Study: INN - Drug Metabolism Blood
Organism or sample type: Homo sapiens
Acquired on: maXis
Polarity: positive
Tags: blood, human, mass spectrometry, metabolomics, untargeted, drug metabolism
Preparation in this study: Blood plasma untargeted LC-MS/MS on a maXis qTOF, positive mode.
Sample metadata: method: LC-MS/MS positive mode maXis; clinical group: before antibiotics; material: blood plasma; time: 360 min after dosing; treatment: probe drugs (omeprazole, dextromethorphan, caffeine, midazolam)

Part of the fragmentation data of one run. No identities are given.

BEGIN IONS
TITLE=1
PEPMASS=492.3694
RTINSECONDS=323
129.054 27
157.016 23
263.083 30
265.211 26
269.155 31
310.842 22
338.168 25
357.263 23
403.352 25
408.222 29
439.367 29
458.377 26
477.377 24
489.351 100
END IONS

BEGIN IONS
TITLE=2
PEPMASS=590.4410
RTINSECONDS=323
149.131 9
163.154 8
172.103 7
267.130 10
389.341 7
483.165 8
527.238 7
556.443 10
573.462 8
576.479 9
586.541 8
587.422 15
587.548 100
588.553 62
END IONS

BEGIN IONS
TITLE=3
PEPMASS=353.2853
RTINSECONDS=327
75.024 10
77.004 11
106.094 11
113.077 10
131.086 12
151.032 11
193.201 12
295.280 12
313.291 32
331.216 11
331.305 100
332.918 11
333.296 11
337.138 10
END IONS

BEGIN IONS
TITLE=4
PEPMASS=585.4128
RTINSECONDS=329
116.070 14
186.070 15
299.147 24
299.172 18
361.237 48
362.243 20
377.222 17
411.239 15
524.298 17
546.943 14
571.319 14
583.360 19
583.399 16
585.409 100
END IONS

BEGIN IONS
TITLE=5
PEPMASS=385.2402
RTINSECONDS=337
80.945 7
124.122 8
139.112 8
165.166 7
186.095 12
198.202 11
210.084 9
255.214 6
326.802 6
338.344 8
339.357 8
351.158 6
359.231 7
385.235 100
END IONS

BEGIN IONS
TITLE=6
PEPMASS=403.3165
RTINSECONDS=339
165.164 9
177.980 7
209.994 7
247.149 9
251.202 7
267.090 6
327.981 7
331.306 7
334.813 7
349.174 6
360.306 6
385.339 8
401.295 9
403.319 100
END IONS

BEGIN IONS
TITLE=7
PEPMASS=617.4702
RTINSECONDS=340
206.971 11
212.914 11
245.937 22
267.942 14
289.943 15
331.952 11
393.971 24
413.985 13
475.997 20
477.990 21
540.012 45
558.012 11
615.459 100
617.475 87
END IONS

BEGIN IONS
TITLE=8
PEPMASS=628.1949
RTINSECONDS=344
223.066 52
224.066 46
225.044 29
285.008 34
297.086 53
299.069 26
331.098 43
355.073 100
356.073 55
371.108 100
372.103 51
429.088 32
445.123 47
446.128 33
END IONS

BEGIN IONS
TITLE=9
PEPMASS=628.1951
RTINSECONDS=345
223.066 57
224.069 30
225.043 14
281.052 15
297.085 18
299.063 25
355.072 99
356.068 29
371.105 100
372.101 44
373.100 13
429.096 18
445.140 22
446.115 20
END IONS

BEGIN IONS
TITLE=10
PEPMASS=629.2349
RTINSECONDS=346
223.064 11
297.081 7
331.103 100
332.108 15
343.106 53
355.070 10
357.062 4
371.105 11
372.101 8
373.107 4
429.086 6
445.118 5
446.132 6
629.234 52
END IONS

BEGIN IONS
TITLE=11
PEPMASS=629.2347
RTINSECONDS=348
135.012 5
226.065 5
256.089 5
269.186 6
284.818 5
331.104 100
332.104 21
343.104 27
344.106 6
373.106 6
569.299 6
627.268 5
627.318 5
629.229 94
END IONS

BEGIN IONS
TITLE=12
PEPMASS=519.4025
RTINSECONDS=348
119.088 8
203.111 7
237.146 10
239.163 100
240.172 6
293.214 6
345.273 7
377.265 8
389.341 10
391.351 10
475.309 7
503.409 7
517.396 12
519.405 55
END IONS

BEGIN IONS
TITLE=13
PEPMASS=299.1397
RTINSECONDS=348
128.121 8
156.997 8
195.104 9
225.103 10
240.128 8
251.240 8
254.131 8
257.131 9
271.154 6
272.151 10
287.115 9
297.217 9
299.143 100
END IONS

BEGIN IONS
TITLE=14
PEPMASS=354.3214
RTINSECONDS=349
77.004 20
83.084 27
107.053 14
113.077 20
129.073 12
147.084 12
149.103 13
178.915 11
313.293 20
314.291 19
331.302 100
332.316 26
333.308 12
354.319 82
END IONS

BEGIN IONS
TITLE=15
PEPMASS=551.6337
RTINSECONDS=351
80.948 100
195.144 36
251.030 32
261.185 31
267.121 32
293.239 35
343.831 39
416.775 36
417.330 39
423.184 33
466.955 39
491.988 36
531.460 56
549.435 55
END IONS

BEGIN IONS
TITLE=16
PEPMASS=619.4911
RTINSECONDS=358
229.921 7
289.943 7
337.237 7
339.250 21
340.254 8
413.984 6
455.994 6
475.996 7
477.990 12
540.007 29
541.019 7
558.008 6
617.475 29
619.490 100
END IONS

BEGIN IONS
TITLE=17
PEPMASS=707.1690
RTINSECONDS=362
147.990 5
149.042 6
190.910 5
299.065 6
326.778 5
355.078 5
373.110 6
381.301 5
519.274 5
540.180 5
570.992 6
586.952 5
685.414 5
707.172 100
END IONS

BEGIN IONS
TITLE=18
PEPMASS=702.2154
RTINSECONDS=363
223.067 53
224.068 33
225.044 26
285.018 25
297.085 25
298.078 31
299.062 43
341.019 32
355.073 100
356.075 33
371.101 84
372.104 43
374.092 21
429.096 30
END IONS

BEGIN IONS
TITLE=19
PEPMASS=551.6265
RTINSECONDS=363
90.975 7
96.921 8
167.070 8
279.238 7
281.274 7
282.288 8
296.268 17
300.806 7
349.171 7
380.985 11
466.288 8
535.509 25
548.625 9
551.633 100
END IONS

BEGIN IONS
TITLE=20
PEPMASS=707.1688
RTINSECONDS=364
219.215 2
223.063 7
225.043 2
297.085 2
343.018 2
355.066 3
357.074 4
371.102 3
372.120 2
373.102 6
431.096 5
600.399 2
691.195 2
707.169 100
END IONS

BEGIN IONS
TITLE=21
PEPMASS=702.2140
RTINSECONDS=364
223.066 56
281.050 32
282.056 35
297.089 36
299.061 26
301.059 21
341.018 36
355.073 100
356.073 48
357.068 47
371.100 93
372.101 56
429.093 30
445.119 50
END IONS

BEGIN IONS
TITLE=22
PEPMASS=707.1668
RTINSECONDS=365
282.052 4
322.166 3
356.071 5
371.104 6
371.839 3
373.103 3
432.824 3
472.939 3
556.626 4
591.489 3
675.936 3
685.440 3
705.519 3
707.170 100
END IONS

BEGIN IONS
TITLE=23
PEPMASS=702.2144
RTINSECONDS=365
285.007 60
355.073 76
356.074 64
371.103 100
373.106 57
425.237 43
430.097 37
445.121 50
446.114 25
447.112 58
536.022 33
643.426 29
658.564 26
663.447 40
END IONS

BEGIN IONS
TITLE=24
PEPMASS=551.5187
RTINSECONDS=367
123.082 40
135.006 47
146.996 44
164.958 42
216.921 38
282.284 100
296.272 56
296.321 38
300.815 45
394.333 60
499.445 49
517.465 49
535.527 41
551.513 78
END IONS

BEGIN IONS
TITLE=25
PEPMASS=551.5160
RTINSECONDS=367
80.947 78
86.054 49
115.963 54
198.015 51
220.927 37
251.205 49
282.274 73
295.274 73
296.259 40
297.259 100
297.315 56
377.346 46
535.470 62
548.358 48
END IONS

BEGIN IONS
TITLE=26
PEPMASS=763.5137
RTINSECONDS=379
101.070 100
260.821 11
275.129 12
284.912 10
291.221 10
296.905 10
354.913 10
409.324 12
419.702 17
426.726 18
431.241 13
439.208 11
595.432 10
597.454 10
END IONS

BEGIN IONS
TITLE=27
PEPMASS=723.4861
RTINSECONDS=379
208.893 2
289.210 2
308.948 3
383.139 2
495.268 3
551.328 5
607.385 2
607.419 3
608.404 3
663.455 13
665.447 3
685.438 100
686.435 37
687.456 7
END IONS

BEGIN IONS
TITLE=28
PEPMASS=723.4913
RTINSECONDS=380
144.015 2
495.266 6
551.325 9
552.333 5
607.394 8
608.393 4
663.452 13
664.449 4
665.456 3
685.436 100
686.438 30
687.440 7
END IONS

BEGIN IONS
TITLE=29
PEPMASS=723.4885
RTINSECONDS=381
495.276 2
551.331 7
552.350 2
607.396 6
608.394 3
663.455 20
664.456 12
665.464 2
685.436 100
686.442 32
687.442 5
END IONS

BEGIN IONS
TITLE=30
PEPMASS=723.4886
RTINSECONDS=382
495.266 6
551.288 2
551.335 5
552.332 2
607.380 4
608.404 3
640.055 2
663.462 16
664.451 4
665.464 4
685.439 100
686.438 41
687.443 5
END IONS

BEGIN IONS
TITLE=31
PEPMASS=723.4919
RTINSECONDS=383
303.917 2
383.142 2
495.264 7
551.330 5
552.334 6
607.400 9
608.383 3
663.450 17
664.460 12
685.436 100
686.442 38
687.433 7
END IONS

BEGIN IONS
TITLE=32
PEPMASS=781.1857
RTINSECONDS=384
90.978 3
124.086 3
223.068 5
282.056 5
298.085 3
347.784 3
355.071 12
357.061 5
371.098 7
373.101 7
429.102 4
446.116 4
447.144 5
781.190 100
END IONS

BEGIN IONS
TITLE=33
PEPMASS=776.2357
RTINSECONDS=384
151.046 15
281.053 30
297.075 18
299.060 24
300.066 15
341.017 17
355.072 65
356.073 41
359.031 36
371.104 100
372.111 32
429.094 26
445.125 39
503.114 18
END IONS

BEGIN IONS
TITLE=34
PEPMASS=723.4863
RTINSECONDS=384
177.089 3
281.849 2
495.265 4
496.268 3
551.333 6
607.398 16
663.456 16
664.453 9
665.456 3
684.736 3
685.367 3
685.435 100
686.440 36
687.438 4
END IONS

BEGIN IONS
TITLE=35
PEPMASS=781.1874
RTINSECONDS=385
223.059 3
283.839 2
297.083 3
300.065 3
342.022 4
355.078 5
356.070 14
357.068 5
371.095 9
372.103 5
373.098 8
430.092 5
445.115 7
781.187 100
END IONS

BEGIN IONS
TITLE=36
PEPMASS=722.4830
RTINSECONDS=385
196.866 3
225.047 4
335.216 3
383.140 6
439.208 4
495.272 11
496.267 4
551.329 18
607.398 11
663.454 20
664.456 15
665.474 4
685.433 100
686.437 32
END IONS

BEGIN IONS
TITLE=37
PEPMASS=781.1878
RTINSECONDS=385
225.070 4
246.840 3
281.048 4
299.062 5
355.073 9
357.076 4
359.030 6
361.027 7
371.101 11
372.105 11
373.099 4
429.085 6
446.127 4
781.184 100
END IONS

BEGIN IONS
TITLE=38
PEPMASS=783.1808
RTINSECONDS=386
124.084 7
172.112 7
204.985 6
268.012 6
342.761 10
371.103 9
402.816 7
624.579 6
656.370 7
664.461 12
728.836 7
781.126 9
781.191 100
783.181 49
END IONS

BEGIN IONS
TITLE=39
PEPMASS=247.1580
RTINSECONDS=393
80.944 10
107.966 7
124.088 100
125.089 14
148.086 11
189.114 8
219.988 4
235.883 7
247.161 11
END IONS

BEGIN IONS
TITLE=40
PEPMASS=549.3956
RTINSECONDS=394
82.944 69
160.006 63
161.131 65
184.975 69
196.872 100
245.857 73
257.090 69
353.818 65
411.027 69
435.042 75
476.983 80
482.834 73
494.003 67
534.498 65
END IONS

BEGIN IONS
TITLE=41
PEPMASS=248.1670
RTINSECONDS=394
80.947 22
82.944 3
124.065 5
124.088 100
148.092 5
165.115 4
189.009 3
206.145 9
END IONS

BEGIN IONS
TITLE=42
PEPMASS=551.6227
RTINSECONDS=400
192.909 24
198.862 19
216.926 18
281.295 25
282.281 36
336.079 18
367.734 20
381.296 51
409.806 25
415.992 23
427.388 22
475.366 30
548.569 20
551.630 100
END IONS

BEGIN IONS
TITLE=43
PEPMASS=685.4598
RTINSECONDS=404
188.921 100
207.064 70
220.961 91
243.176 80
249.901 78
259.076 67
285.098 70
376.228 80
387.791 63
446.137 65
567.032 72
611.115 70
612.381 65
667.482 89
END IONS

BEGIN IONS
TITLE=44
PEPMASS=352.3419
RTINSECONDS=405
75.025 34
85.098 10
87.065 12
105.074 23
123.039 10
123.086 10
167.184 10
199.180 10
231.214 9
266.856 13
329.323 100
330.337 23
350.178 10
352.341 63
END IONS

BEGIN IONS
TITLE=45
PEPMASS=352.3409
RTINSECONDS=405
75.024 23
83.085 8
87.061 5
101.077 6
115.094 6
147.119 10
167.185 5
171.161 6
209.083 5
245.234 10
283.280 5
329.328 100
330.327 12
352.339 28
END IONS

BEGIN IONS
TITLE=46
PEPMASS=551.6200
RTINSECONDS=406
182.039 100
215.077 100
218.922 71
245.041 100
267.095 80
282.284 88
298.350 95
313.278 95
382.820 88
400.732 73
434.196 73
482.851 88
548.459 76
549.967 78
END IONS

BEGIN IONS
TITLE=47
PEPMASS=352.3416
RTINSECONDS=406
75.024 16
77.042 6
81.069 7
105.073 24
119.096 8
126.032 8
132.989 8
145.105 13
226.079 6
291.928 7
329.328 100
330.326 10
347.333 6
352.340 51
END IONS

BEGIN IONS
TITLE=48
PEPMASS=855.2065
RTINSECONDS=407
297.079 9
297.149 10
341.025 9
355.065 15
356.080 24
357.059 10
358.930 10
359.039 10
373.100 31
445.125 8
528.799 11
738.261 8
852.176 9
855.206 100
END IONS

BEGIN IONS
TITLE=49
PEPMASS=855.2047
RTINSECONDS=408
267.008 9
282.049 9
344.014 9
355.073 23
356.071 29
357.068 13
371.104 19
372.101 19
373.098 26
431.083 10
445.105 9
446.133 9
447.131 16
855.204 100
END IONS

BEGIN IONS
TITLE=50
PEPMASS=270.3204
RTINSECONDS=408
156.956 5
159.972 6
172.093 6
231.035 7
270.318 100
END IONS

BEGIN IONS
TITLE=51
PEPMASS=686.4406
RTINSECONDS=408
150.934 11
169.917 13
177.024 11
266.851 11
276.810 13
309.125 20
371.987 11
496.108 11
526.763 12
547.475 11
649.226 13
651.496 11
681.999 11
686.439 100
END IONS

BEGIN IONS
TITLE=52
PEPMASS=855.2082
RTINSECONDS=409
297.082 7
300.075 6
355.064 8
356.071 12
357.069 11
371.102 21
372.106 14
373.065 5
373.099 7
374.095 9
430.079 5
431.086 8
525.869 5
855.203 100
END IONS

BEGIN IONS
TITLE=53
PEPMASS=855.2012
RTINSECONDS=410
267.005 10
301.067 13
355.068 35
357.073 10
372.107 13
373.102 15
431.086 12
432.098 10
445.117 10
446.125 11
447.115 14
504.107 10
512.729 10
855.204 100
END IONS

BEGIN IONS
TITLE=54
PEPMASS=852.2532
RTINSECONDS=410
207.042 23
267.004 25
285.006 25
299.064 43
355.073 100
359.030 84
371.103 55
429.095 43
445.111 56
447.132 32
505.106 31
652.662 32
791.537 39
801.402 24
END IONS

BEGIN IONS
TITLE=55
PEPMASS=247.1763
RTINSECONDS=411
80.946 11
124.087 100
125.090 31
148.089 12
162.908 4
163.910 6
164.961 6
179.035 5
240.896 4
END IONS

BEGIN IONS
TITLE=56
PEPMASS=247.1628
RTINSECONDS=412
80.948 5
83.059 6
124.086 100
125.088 10
139.131 7
148.095 7
165.115 6
180.973 6
186.075 6
189.115 8
206.140 22
END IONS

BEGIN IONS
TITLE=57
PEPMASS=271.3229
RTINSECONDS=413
127.108 31
133.979 43
153.025 39
170.977 35
184.206 40
254.248 100
271.320 87
END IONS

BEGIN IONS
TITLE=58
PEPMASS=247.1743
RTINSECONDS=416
80.928 3
90.973 3
107.969 4
124.087 100
125.090 15
148.086 3
150.955 3
228.228 2
END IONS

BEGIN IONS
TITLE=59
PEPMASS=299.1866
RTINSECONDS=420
90.976 16
107.968 11
177.163 5
197.930 10
255.115 10
256.090 10
282.195 12
299.183 100
END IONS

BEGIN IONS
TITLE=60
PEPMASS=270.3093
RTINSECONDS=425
141.094 78
157.000 75
184.198 92
186.229 69
190.006 100
225.029 72
230.141 78
235.208 78
END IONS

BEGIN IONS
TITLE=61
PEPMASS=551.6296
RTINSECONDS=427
80.947 19
144.077 8
190.906 6
198.861 6
218.011 6
249.092 8
252.878 7
276.808 7
276.955 8
299.353 10
336.082 7
378.919 7
418.801 6
551.633 100
END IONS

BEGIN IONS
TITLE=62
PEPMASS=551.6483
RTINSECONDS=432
142.937 94
158.966 68
208.896 55
247.983 57
266.994 77
298.349 81
308.918 74
323.025 55
330.993 64
358.236 68
369.000 57
509.017 100
510.094 64
513.021 72
END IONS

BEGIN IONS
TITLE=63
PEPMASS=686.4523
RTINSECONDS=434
107.969 24
159.028 27
190.971 30
216.925 27
227.088 26
264.852 21
319.867 21
341.041 21
346.706 23
350.279 24
376.032 24
468.980 27
486.706 28
686.442 100
END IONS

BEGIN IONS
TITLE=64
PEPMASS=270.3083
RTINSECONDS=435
82.942 46
124.089 100
186.223 27
228.129 35
254.253 86
END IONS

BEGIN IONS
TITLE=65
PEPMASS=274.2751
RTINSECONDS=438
80.945 16
82.942 6
85.889 9
107.965 10
124.965 12
146.939 10
146.975 13
157.002 7
256.262 4
274.278 100
END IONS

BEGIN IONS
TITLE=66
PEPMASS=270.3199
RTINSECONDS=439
135.005 7
211.141 6
270.319 100
END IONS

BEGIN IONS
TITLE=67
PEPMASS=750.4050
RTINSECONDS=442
80.945 10
181.953 9
269.097 9
283.889 9
290.901 11
571.910 13
638.910 10
674.929 12
693.332 17
695.354 16
709.294 10
709.379 100
710.379 42
711.384 60
END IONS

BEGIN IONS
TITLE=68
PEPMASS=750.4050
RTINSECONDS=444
218.923 19
245.972 11
281.046 12
353.262 12
418.909 12
579.047 13
693.349 24
694.355 27
695.337 14
709.384 100
710.383 62
711.374 75
712.382 35
713.377 14
END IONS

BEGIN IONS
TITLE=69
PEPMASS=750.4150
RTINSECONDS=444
153.054 7
173.991 6
264.853 7
306.840 7
410.850 10
487.063 7
574.684 8
655.328 8
693.352 17
709.381 100
710.386 43
711.383 51
712.399 19
713.406 13
END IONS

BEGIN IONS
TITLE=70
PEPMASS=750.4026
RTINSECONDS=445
80.945 11
113.138 10
172.008 9
191.142 11
208.893 9
216.921 12
251.085 9
480.845 10
693.345 22
694.346 17
709.379 100
710.376 57
711.382 83
712.384 13
END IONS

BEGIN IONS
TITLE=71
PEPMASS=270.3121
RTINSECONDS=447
80.947 39
186.223 100
189.113 30
230.168 45
230.218 21
253.164 23
254.243 29
END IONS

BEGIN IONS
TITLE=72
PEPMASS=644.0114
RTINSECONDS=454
188.923 8
353.857 10
381.899 5
412.831 5
425.750 4
448.673 7
502.724 6
553.674 9
566.154 6
570.674 9
592.141 10
614.620 5
641.603 8
644.009 100
END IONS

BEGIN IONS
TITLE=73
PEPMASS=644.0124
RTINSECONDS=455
238.870 12
320.823 13
344.819 7
386.302 9
386.692 9
389.070 9
432.961 13
452.782 9
462.734 12
472.245 9
533.660 9
559.744 11
563.729 7
644.009 100
END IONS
